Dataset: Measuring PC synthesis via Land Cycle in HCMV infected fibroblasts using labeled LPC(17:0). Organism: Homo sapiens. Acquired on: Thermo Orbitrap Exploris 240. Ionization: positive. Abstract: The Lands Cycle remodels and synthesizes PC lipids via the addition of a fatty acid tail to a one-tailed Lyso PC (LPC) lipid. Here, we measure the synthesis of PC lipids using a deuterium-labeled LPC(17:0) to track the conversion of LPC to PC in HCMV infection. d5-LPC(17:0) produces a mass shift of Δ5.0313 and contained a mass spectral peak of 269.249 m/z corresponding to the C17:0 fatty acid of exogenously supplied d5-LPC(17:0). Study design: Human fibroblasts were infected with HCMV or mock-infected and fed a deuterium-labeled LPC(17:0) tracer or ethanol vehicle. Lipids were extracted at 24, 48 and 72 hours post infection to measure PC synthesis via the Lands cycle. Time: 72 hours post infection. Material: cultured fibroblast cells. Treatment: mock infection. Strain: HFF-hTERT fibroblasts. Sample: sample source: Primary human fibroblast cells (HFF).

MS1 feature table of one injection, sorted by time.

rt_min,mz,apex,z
14.49,1486.306,5.0e4,-
14.49,787.729,4.8e4,-
14.58,904.831,9.5e4,-
14.59,1426.890,7.6e4,-
14.59,1427.389,5.1e4,-
14.65,209.117,5.6e5,-
14.69,859.883,9.0e4,-
14.70,961.003,1.3e5,1
14.70,876.909,9.2e4,1
14.72,1264.190,9.9e4,1
14.72,1263.187,7.8e4,-
14.72,881.865,6.2e4,1
14.72,1463.400,5.7e4,1
14.76,878.817,8.1e4,-
14.80,209.117,5.7e5,-
14.83,1500.409,6.0e4,2
14.91,1537.420,7.7e4,1
14.91,1537.919,6.3e4,2
14.92,704.588,4.9e4,-
14.98,349.259,5.1e4,-
14.99,1574.428,6.7e4,1
14.99,1575.928,5.3e4,-
15.01,626.233,5.2e4,-
15.03,887.914,8.3e4,1
15.03,565.434,5.0e4,-
15.05,989.034,1.6e5,1
15.05,904.941,1.1e5,1
15.05,904.832,8.8e4,-
15.06,909.896,8.2e4,1
15.07,341.305,5.3e4,-
15.09,1612.438,5.5e4,1
15.09,1610.937,5.3e4,1
15.14,1331.250,1.9e5,1
15.14,1416.346,5.9e4,-
15.17,1647.945,5.1e4,-
15.23,703.584,8.7e4,-
15.24,209.117,5.8e5,-
15.27,962.911,5.8e4,-
15.27,420.319,5.0e4,-
15.36,1017.066,9.3e4,1
15.36,932.972,8.3e4,-
15.36,937.927,5.7e4,-
15.38,915.945,5.6e4,-
15.40,1759.476,4.9e4,-
15.40,1759.975,4.9e4,-
15.42,517.447,1.2e5,-
15.44,447.347,5.0e4,-
15.47,209.117,6.2e5,-
15.49,492.425,7.0e4,-
15.49,722.527,5.2e4,-
15.55,1399.312,6.9e4,1
15.69,904.832,1.1e5,-
15.75,700.252,5.9e4,-
15.98,429.089,5.0e4,-
15.98,548.394,5.0e4,-
15.99,666.312,5.0e4,-
16.03,878.816,9.3e4,-
16.05,559.493,9.3e4,-
16.06,494.411,1.3e5,-
16.16,209.117,6.3e5,-
16.16,904.832,7.2e4,-
16.20,579.271,6.0e4,-
16.38,420.345,8.5e4,-
16.43,665.569,5.9e4,-
16.49,401.184,6.3e4,-
16.49,447.347,5.4e4,-
16.50,286.301,8.7e4,-
16.55,446.290,5.3e4,-
16.60,497.382,1.3e5,-
16.64,762.216,5.2e4,-
16.72,535.152,6.6e4,-
16.72,663.611,6.4e4,-
16.75,685.435,5.6e4,-
16.77,962.909,8.2e4,-
16.77,548.394,5.1e4,-
16.77,495.272,5.0e4,-
16.79,467.262,9.6e4,-
16.79,906.847,4.9e4,-
16.80,398.363,2.8e5,-
16.80,766.580,6.1e4,-
16.82,572.437,2.2e5,-
16.82,472.217,9.5e4,-
16.82,904.832,8.6e4,-
16.83,514.395,9.8e4,-
16.83,773.365,5.6e4,-
16.86,512.337,5.0e4,-
16.91,989.928,7.6e4,-
16.92,471.214,2.7e5,-
16.94,904.832,8.3e4,-
16.97,647.298,5.3e4,-
16.98,424.217,1.7e5,-
16.98,565.434,4.9e4,-
16.99,878.817,8.3e4,-
17.03,279.159,1.9e5,-
17.05,449.273,5.3e4,-
17.06,349.295,6.0e4,-
17.08,988.923,6.2e4,-
17.08,824.769,5.0e4,-
17.09,531.272,1.8e5,-
17.09,970.878,5.0e4,-
